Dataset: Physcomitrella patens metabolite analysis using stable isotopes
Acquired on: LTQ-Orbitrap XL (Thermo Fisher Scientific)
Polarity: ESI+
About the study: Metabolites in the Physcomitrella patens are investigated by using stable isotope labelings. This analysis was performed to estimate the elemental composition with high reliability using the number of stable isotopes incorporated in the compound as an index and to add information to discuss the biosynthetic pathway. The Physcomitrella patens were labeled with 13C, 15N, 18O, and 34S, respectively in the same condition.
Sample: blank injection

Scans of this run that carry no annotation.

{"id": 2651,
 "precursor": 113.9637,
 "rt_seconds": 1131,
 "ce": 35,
 "mzs": [69.018, 70.020, 71.061, 72.045, 72.993, 92.909, 97.123, 99.032, 105.065],
 "intensities": [4, 5, 25, 25, 100, 71, 27, 15, 32]}

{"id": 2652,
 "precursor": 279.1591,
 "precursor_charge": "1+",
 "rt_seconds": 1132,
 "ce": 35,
 "mzs": [149.015, 167.003, 201.122, 203.142, 204.902, 237.992, 243.202, 261.093, 261.835, 264.079],
 "intensities": [34, 24, 30, 4, 100, 9, 4, 14, 3, 4]}

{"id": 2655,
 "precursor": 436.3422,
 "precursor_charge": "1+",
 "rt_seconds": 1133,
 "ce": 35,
 "mzs": [390.216, 391.101],
 "intensities": [11, 100]}

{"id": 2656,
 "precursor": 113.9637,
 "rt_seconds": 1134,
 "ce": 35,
 "mzs": [55.082, 72.045, 73.098, 79.106, 85.988, 87.087, 96.022, 96.978, 99.134],
 "intensities": [4, 14, 100, 30, 16, 9, 14, 68, 25]}

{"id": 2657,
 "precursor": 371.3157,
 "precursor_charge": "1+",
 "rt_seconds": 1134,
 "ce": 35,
 "mzs": [111.125, 129.034, 147.075, 241.179, 259.088, 311.174, 325.016, 330.109, 334.728, 348.389, 350.670, 352.852, 354.973, 361.390],
 "intensities": [10, 60, 68, 9, 100, 3, 3, 11, 3, 12, 7, 22, 25, 3]}

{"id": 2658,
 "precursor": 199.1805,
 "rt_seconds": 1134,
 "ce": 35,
 "mzs": [74.026, 100.039, 117.118, 126.966, 153.025, 158.117, 171.122, 181.155],
 "intensities": [78, 27, 4, 3, 4, 100, 4, 19]}

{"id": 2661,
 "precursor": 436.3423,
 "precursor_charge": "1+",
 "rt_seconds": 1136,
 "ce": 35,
 "mzs": [390.297, 391.107],
 "intensities": [10, 100]}

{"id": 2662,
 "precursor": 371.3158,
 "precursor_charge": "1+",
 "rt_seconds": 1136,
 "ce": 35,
 "mzs": [111.092, 129.079, 146.976, 240.785, 258.983, 274.220, 313.261, 324.933, 325.929, 329.692, 330.689, 352.966, 355.176],
 "intensities": [9, 47, 65, 44, 100, 4, 3, 8, 6, 5, 4, 16, 12]}

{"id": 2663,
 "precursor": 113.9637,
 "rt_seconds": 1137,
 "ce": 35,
 "mzs": [52.076, 55.978, 71.051, 72.044, 72.994, 79.015, 81.941, 86.982, 96.032, 97.017, 101.915, 104.943],
 "intensities": [5, 4, 12, 4, 81, 28, 4, 23, 100, 51, 40, 23]}

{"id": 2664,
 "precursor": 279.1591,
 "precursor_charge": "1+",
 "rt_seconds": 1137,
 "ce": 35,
 "mzs": [149.066, 167.119, 201.093, 204.263, 204.905, 233.100, 238.008, 239.003, 243.178, 251.062, 261.045],
 "intensities": [38, 19, 30, 18, 100, 8, 8, 4, 7, 6, 8]}

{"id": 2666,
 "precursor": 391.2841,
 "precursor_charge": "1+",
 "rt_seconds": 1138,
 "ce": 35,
 "mzs": [149.076, 150.183, 166.947, 279.002, 280.006],
 "intensities": [100, 5, 21, 28, 3]}

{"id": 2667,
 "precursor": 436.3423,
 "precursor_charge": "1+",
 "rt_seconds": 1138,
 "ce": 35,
 "mzs": [390.371, 391.089, 394.900],
 "intensities": [14, 100, 3]}

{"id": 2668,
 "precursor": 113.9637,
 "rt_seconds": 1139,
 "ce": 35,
 "mzs": [69.043, 72.029, 73.046, 79.109, 81.991, 84.995, 85.952, 96.046, 99.027, 103.080, 104.909],
 "intensities": [5, 9, 100, 47, 4, 11, 16, 59, 8, 9, 40]}

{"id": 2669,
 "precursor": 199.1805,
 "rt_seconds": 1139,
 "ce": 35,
 "mzs": [74.051, 100.055, 153.119, 158.091, 163.123, 181.043, 184.151],
 "intensities": [61, 24, 4, 100, 5, 18, 4]}

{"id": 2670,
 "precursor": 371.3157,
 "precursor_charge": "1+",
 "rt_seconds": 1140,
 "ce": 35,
 "mzs": [128.968, 147.093, 177.104, 259.091, 330.051, 334.908, 353.121, 354.011, 355.165],
 "intensities": [51, 59, 3, 100, 7, 6, 10, 4, 13]}

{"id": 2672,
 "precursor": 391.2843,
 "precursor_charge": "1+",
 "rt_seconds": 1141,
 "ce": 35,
 "mzs": [149.003, 150.006, 166.971, 278.960, 279.996],
 "intensities": [100, 4, 23, 41, 4]}

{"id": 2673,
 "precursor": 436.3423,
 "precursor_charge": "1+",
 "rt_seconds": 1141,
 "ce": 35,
 "mzs": [390.935],
 "intensities": [100]}

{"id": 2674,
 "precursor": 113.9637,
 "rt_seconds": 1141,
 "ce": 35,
 "mzs": [54.954, 68.096, 72.101, 73.030, 79.077, 85.110, 86.061, 96.134, 96.979, 105.094],
 "intensities": [29, 16, 43, 77, 37, 5, 76, 100, 55, 14]}

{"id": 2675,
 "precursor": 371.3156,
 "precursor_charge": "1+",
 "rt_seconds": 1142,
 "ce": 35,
 "mzs": [129.086, 133.071, 147.050, 177.004, 221.086, 240.833, 259.054, 265.220, 283.117, 286.049, 325.035, 327.285, 329.781, 330.835, 335.014, 350.393, 353.223, 355.158],
 "intensities": [79, 34, 61, 16, 11, 54, 100, 11, 11, 4, 5, 9, 14, 4, 9, 7, 28, 20]}

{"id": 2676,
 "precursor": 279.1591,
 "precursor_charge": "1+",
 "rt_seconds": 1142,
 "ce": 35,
 "mzs": [149.115, 167.024, 201.105, 204.874, 221.101, 235.134, 237.957, 238.834, 261.091],
 "intensities": [36, 20, 30, 100, 7, 5, 13, 4, 17]}

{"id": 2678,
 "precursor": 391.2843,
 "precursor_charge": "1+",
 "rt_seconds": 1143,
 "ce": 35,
 "mzs": [148.998, 150.130, 167.036, 279.035, 280.043, 373.124],
 "intensities": [100, 3, 23, 37, 3, 5]}

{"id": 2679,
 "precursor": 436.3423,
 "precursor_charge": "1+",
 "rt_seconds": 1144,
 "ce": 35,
 "mzs": [389.833, 390.973],
 "intensities": [3, 100]}

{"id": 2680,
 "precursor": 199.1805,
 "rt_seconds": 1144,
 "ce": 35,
 "mzs": [74.047, 100.091, 126.973, 153.057, 158.069, 163.167, 181.126],
 "intensities": [57, 20, 3, 4, 100, 3, 13]}

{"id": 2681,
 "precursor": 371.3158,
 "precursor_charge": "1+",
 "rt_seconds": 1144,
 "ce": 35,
 "mzs": [111.064, 129.091, 133.094, 147.041, 177.031, 220.995, 239.099, 240.907, 259.065, 265.026, 283.305, 309.229, 326.239, 327.184, 329.946, 335.224, 353.147, 355.116],
 "intensities": [7, 56, 95, 59, 72, 35, 6, 36, 100, 28, 40, 9, 5, 44, 5, 7, 40, 11]}

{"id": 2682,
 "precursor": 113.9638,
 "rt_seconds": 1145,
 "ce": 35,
 "mzs": [69.020, 70.068, 71.031, 73.043, 79.111, 83.898, 86.081, 92.932, 96.109],
 "intensities": [17, 16, 12, 41, 82, 7, 15, 51, 100]}

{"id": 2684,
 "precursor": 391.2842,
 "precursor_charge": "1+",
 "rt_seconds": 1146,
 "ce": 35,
 "mzs": [149.083, 167.076, 278.913, 373.092],
 "intensities": [100, 21, 38, 9]}

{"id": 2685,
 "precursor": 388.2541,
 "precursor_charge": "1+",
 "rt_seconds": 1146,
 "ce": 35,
 "mzs": [371.221],
 "intensities": [100]}

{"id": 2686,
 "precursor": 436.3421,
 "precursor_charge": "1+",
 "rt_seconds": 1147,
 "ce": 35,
 "mzs": [390.350, 391.034, 394.895],
 "intensities": [9, 100, 3]}

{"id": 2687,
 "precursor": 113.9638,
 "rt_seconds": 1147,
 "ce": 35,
 "mzs": [69.099, 70.001, 70.961, 73.054, 79.002, 91.096, 92.915, 96.057, 101.928, 104.946],
 "intensities": [16, 4, 4, 41, 78, 6, 45, 100, 25, 4]}

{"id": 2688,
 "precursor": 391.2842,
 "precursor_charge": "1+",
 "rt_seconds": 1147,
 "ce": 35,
 "mzs": [149.085, 150.059, 167.108, 167.997, 262.186, 278.909, 280.072, 346.064, 347.207, 350.918, 371.234, 373.972, 375.189, 377.201, 383.296],
 "intensities": [100, 53, 31, 19, 4, 28, 47, 4, 13, 5, 4, 20, 10, 6, 9]}

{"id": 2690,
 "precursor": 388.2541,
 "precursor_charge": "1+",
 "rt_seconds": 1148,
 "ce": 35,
 "mzs": [371.185, 372.190],
 "intensities": [100, 13]}

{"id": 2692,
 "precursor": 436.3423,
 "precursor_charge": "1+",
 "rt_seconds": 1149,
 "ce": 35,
 "mzs": [390.963],
 "intensities": [100]}

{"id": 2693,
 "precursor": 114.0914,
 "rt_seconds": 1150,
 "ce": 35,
 "mzs": [67.940, 69.035, 71.096, 79.080, 84.020, 85.002, 86.090, 96.055, 97.112, 101.959],
 "intensities": [10, 25, 3, 95, 8, 5, 22, 100, 34, 7]}

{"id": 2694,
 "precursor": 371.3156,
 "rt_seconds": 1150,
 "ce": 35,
 "mzs": [111.038, 129.032, 130.990, 133.056, 146.931, 175.135, 177.043, 221.031, 240.837, 259.145, 265.156, 283.263, 309.121, 324.915, 327.280, 329.892, 353.148, 355.131],
 "intensities": [8, 37, 5, 100, 43, 5, 86, 30, 25, 58, 32, 35, 8, 7, 37, 7, 28, 7]}

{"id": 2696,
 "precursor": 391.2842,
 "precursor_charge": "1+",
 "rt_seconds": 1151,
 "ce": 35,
 "mzs": [149.080, 150.109, 167.039, 278.996, 349.848, 373.395],
 "intensities": [100, 3, 23, 40, 4, 7]}

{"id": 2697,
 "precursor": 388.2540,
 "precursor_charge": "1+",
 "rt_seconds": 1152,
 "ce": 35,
 "mzs": [371.202],
 "intensities": [100]}

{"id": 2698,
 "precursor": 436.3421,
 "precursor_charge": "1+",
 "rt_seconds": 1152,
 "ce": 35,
 "mzs": [390.468, 391.134, 417.977, 426.946],
 "intensities": [22, 100, 5, 3]}

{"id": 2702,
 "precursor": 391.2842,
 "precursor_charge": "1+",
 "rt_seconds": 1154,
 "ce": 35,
 "mzs": [149.058, 150.075, 166.955, 278.965, 280.015, 373.119],
 "intensities": [100, 6, 20, 34, 3, 5]}

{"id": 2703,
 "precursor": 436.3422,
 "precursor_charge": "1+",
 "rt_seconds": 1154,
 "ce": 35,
 "mzs": [390.356, 390.978],
 "intensities": [12, 100]}

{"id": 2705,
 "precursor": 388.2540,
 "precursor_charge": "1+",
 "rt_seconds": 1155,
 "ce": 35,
 "mzs": [371.213],
 "intensities": [100]}

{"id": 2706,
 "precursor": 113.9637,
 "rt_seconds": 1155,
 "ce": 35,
 "mzs": [69.075, 73.069, 79.105, 87.885, 92.952, 96.020, 98.948],
 "intensities": [15, 34, 61, 3, 52, 100, 10]}

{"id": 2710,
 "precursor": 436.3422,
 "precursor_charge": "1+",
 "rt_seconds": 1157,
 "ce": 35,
 "mzs": [390.375, 391.102, 394.946, 396.384, 418.024],
 "intensities": [12, 100, 4, 3, 3]}

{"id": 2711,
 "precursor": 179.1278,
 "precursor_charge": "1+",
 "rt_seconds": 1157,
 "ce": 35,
 "mzs": [73.081, 78.981, 89.045, 90.913, 107.131, 117.128, 133.155, 135.092, 138.051, 151.045, 161.109],
 "intensities": [9, 4, 13, 5, 15, 100, 71, 5, 25, 10, 19]}

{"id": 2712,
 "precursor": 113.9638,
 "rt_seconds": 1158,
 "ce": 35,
 "mzs": [72.101, 72.960, 78.954, 85.021, 86.061, 94.094, 96.115],
 "intensities": [14, 100, 91, 10, 18, 21, 90]}

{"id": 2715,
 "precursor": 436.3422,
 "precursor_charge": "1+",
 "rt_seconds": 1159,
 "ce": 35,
 "mzs": [390.934],
 "intensities": [100]}

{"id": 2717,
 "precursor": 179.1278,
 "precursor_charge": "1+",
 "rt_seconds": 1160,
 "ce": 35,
 "mzs": [73.009, 79.072, 89.100, 91.083, 107.085, 117.024, 133.134, 135.011, 137.167, 137.966, 151.151, 155.843, 161.048],
 "intensities": [9, 3, 14, 5, 12, 100, 64, 5, 4, 23, 12, 3, 18]}

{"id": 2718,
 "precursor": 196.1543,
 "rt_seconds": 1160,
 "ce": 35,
 "mzs": [138.064, 139.147, 152.066, 154.995, 172.986, 178.218, 179.140],
 "intensities": [11, 28, 4, 100, 7, 14, 39]}

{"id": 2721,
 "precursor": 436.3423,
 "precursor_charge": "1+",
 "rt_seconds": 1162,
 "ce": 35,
 "mzs": [391.026],
 "intensities": [100]}

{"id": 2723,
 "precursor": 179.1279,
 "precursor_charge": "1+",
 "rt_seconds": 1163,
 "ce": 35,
 "mzs": [73.036, 79.085, 91.092, 107.141, 117.057, 121.159, 123.141, 133.134, 137.172, 137.989, 151.063, 155.899, 161.022],
 "intensities": [10, 9, 8, 23, 100, 4, 5, 74, 8, 50, 22, 3, 38]}

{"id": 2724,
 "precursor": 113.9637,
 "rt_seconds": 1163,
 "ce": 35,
 "mzs": [68.034, 69.021, 73.076, 79.061, 84.067, 84.999, 96.056, 97.087, 98.899, 103.073, 105.143],
 "intensities": [9, 15, 100, 65, 17, 6, 97, 21, 11, 4, 3]}

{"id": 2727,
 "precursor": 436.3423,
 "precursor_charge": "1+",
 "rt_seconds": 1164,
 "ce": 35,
 "mzs": [148.985, 390.372, 391.040, 418.059],
 "intensities": [3, 23, 100, 5]}

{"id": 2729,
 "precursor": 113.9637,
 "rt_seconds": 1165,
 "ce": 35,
 "mzs": [68.087, 69.020, 70.088, 72.048, 73.005, 79.054, 82.912, 86.945, 94.068, 101.877, 108.977],
 "intensities": [7, 20, 18, 28, 100, 66, 5, 19, 4, 21, 8]}

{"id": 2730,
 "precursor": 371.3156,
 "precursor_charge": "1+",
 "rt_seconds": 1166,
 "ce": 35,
 "mzs": [111.076, 129.048, 133.151, 147.053, 177.089, 240.763, 259.012, 265.140, 283.271, 311.249, 327.298, 329.995, 341.863, 352.410, 353.163, 354.053, 355.171, 365.438],
 "intensities": [11, 67, 19, 56, 14, 50, 100, 7, 9, 6, 6, 12, 4, 6, 13, 6, 20, 4]}

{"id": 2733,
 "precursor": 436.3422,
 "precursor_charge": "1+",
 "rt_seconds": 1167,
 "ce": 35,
 "mzs": [390.204, 391.040, 418.507],
 "intensities": [4, 100, 3]}

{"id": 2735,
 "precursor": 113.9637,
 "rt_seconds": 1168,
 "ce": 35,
 "mzs": [55.036, 68.020, 69.101, 70.050, 71.026, 72.052, 72.994, 79.008, 84.083, 86.063, 98.855],
 "intensities": [6, 8, 12, 9, 14, 23, 100, 62, 7, 40, 15]}

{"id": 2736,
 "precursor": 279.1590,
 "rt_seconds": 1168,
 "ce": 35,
 "mzs": [149.189, 167.010, 201.074, 204.944, 221.066, 235.182, 238.015, 261.095],
 "intensities": [24, 9, 21, 100, 5, 4, 9, 13]}

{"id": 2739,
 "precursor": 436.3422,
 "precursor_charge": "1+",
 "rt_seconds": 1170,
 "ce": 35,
 "mzs": [390.914],
 "intensities": [100]}

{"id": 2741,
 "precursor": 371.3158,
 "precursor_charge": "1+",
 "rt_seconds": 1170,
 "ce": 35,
 "mzs": [111.111, 128.933, 133.142, 147.046, 177.087, 221.217, 240.882, 258.958, 283.013, 327.323, 329.144, 329.918, 332.915, 352.671, 355.111],
 "intensities": [12, 39, 8, 60, 17, 5, 34, 100, 6, 6, 5, 9, 3, 10, 39]}

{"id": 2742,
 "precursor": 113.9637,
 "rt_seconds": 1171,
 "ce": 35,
 "mzs": [68.986, 69.975, 73.053, 78.962, 82.013, 83.910, 92.957, 96.132, 97.025, 104.976],
 "intensities": [13, 13, 100, 20, 4, 12, 55, 46, 49, 8]}

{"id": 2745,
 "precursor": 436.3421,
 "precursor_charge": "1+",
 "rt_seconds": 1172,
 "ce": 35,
 "mzs": [390.475, 391.126],
 "intensities": [26, 100]}

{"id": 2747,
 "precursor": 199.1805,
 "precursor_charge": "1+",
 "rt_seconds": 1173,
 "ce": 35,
 "mzs": [74.057, 100.105, 117.136, 126.987, 153.154, 157.996, 181.137],
 "intensities": [56, 20, 6, 4, 4, 100, 20]}

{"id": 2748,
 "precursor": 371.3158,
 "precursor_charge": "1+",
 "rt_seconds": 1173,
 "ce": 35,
 "mzs": [111.131, 129.037, 133.029, 147.018, 177.097, 239.777, 259.142, 283.346, 311.217, 325.074, 326.084, 327.040, 327.950, 329.934, 340.276, 353.050, 355.172, 362.037],
 "intensities": [10, 55, 12, 55, 18, 3, 100, 7, 6, 3, 4, 8, 8, 15, 3, 17, 28, 7]}

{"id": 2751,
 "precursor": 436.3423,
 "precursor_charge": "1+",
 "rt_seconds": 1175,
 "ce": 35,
 "mzs": [390.376, 391.102],
 "intensities": [19, 100]}

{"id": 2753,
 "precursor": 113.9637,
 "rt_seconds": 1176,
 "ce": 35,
 "mzs": [70.074, 73.033, 78.953, 84.113, 85.027, 85.991, 96.029, 97.059, 99.091, 105.072],
 "intensities": [7, 100, 23, 4, 5, 47, 38, 42, 19, 6]}

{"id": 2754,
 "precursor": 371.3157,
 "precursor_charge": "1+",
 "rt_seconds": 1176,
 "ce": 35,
 "mzs": [111.058, 129.035, 132.981, 146.970, 177.186, 240.769, 259.072, 265.257, 325.009, 327.012, 329.818, 352.972, 354.900],
 "intensities": [12, 53, 10, 54, 9, 39, 100, 4, 6, 6, 9, 15, 13]}

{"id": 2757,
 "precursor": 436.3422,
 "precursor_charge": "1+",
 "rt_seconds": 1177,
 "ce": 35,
 "mzs": [390.952],
 "intensities": [100]}

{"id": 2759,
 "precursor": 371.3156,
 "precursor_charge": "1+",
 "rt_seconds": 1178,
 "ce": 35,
 "mzs": [111.135, 129.019, 133.117, 146.974, 177.085, 240.765, 259.078, 283.198, 312.711, 329.956, 352.868, 354.068, 355.189, 359.933, 362.682],
 "intensities": [12, 56, 8, 69, 6, 40, 100, 6, 4, 10, 13, 5, 10, 4, 4]}

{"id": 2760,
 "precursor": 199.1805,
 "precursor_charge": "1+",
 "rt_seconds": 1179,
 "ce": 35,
 "mzs": [100.059, 117.069, 126.921, 153.038, 157.048, 158.077, 181.108],
 "intensities": [33, 9, 3, 3, 3, 100, 25]}

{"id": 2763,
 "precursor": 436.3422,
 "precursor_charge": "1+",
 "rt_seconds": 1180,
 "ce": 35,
 "mzs": [390.168, 391.070],
 "intensities": [4, 100]}

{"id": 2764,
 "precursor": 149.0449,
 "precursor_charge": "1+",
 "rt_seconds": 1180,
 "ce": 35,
 "mzs": [121.113, 131.029, 133.002],
 "intensities": [7, 5, 100]}

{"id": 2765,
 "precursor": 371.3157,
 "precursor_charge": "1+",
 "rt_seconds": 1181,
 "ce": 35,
 "mzs": [111.011, 128.970, 133.174, 147.008, 240.759, 259.030, 325.224, 326.136, 329.757, 347.920, 348.774, 353.040, 354.956],
 "intensities": [8, 53, 8, 48, 40, 100, 7, 5, 5, 4, 3, 14, 22]}

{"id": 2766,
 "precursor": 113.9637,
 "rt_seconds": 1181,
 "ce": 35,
 "mzs": [55.018, 58.076, 69.053, 70.005, 72.011, 72.955, 79.063, 82.098, 83.073, 86.106, 91.056, 97.073, 99.000],
 "intensities": [4, 5, 13, 24, 45, 100, 24, 15, 6, 17, 4, 25, 6]}

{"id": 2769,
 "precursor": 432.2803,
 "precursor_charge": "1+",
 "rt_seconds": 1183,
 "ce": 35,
 "mzs": [415.158],
 "intensities": [100]}

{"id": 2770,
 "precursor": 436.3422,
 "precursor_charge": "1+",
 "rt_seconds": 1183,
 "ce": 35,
 "mzs": [390.995],
 "intensities": [100]}
